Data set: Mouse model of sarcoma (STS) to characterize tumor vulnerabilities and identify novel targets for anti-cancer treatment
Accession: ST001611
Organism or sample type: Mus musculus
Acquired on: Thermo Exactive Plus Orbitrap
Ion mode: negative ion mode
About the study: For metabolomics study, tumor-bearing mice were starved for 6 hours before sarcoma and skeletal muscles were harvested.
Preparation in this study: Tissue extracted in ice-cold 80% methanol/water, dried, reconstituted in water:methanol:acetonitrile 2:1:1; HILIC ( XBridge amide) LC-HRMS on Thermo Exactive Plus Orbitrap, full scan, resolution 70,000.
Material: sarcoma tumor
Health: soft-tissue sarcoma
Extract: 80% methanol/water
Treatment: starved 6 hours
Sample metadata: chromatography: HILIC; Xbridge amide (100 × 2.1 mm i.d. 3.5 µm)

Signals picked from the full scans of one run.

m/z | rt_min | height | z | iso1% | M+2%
875.580 | 3.89 | 1.1e4 | - | - | -
112.040 | 3.89 | 1.1e4 | - | - | -
275.040 | 3.89 | 8.5e3 | - | - | -
171.588 | 3.89 | 8.5e3 | - | - | -
347.040 | 3.89 | 8.2e3 | - | - | -
226.992 | 3.89 | 7.8e3 | - | - | -
114.936 | 3.91 | 8.2e4 | - | - | -
89.015 | 3.91 | 1.3e4 | - | - | -
126.056 | 3.91 | 1.1e4 | - | - | -
141.092 | 3.91 | 8.7e3 | - | - | -
344.147 | 3.91 | 7.8e3 | - | - | -
136.028 | 3.93 | 1.5e5 | - | - | -
76.970 | 3.93 | 8.9e4 | - | - | -
116.929 | 3.93 | 6.7e4 | - | - | -
89.022 | 3.93 | 5.3e4 | - | - | -
195.087 | 3.93 | 4.4e4 | - | - | -
688.545 | 3.93 | 1.4e4 | - | - | -
790.524 | 3.93 | 1.2e4 | - | - | -
247.045 | 3.93 | 9.9e3 | - | - | -
712.496 | 3.93 | 8.9e3 | - | - | -
814.564 | 3.95 | 3.2e5 | 1 | 43 | -
155.002 | 3.95 | 9.9e4 | - | - | -
167.021 | 3.95 | 9.4e4 | - | - | -
763.564 | 3.95 | 5.5e4 | 1 | 55 | 16
157.013 | 3.95 | 4.3e4 | - | - | -
84.623 | 3.95 | 4.2e4 | - | - | -
837.605 | 3.95 | 3.4e4 | 1 | 37 | -
196.029 | 3.95 | 3.3e4 | - | - | -
770.518 | 3.95 | 3.3e4 | - | - | -
876.582 | 3.95 | 2.2e4 | - | - | -
203.989 | 3.95 | 1.9e4 | - | - | -
127.004 | 3.95 | 1.8e4 | - | - | -
84.734 | 3.95 | 1.3e4 | - | - | -
737.540 | 3.95 | 1.2e4 | 1 | 50 | -
225.063 | 3.95 | 8.0e3 | - | - | -
92.025 | 3.97 | 3.5e5 | 1 | 6 | -
238.050 | 3.97 | 1.9e4 | - | - | -
123.020 | 3.97 | 1.9e4 | - | - | -
267.099 | 3.97 | 1.6e4 | - | - | -
336.328 | 3.97 | 1.2e4 | - | - | -
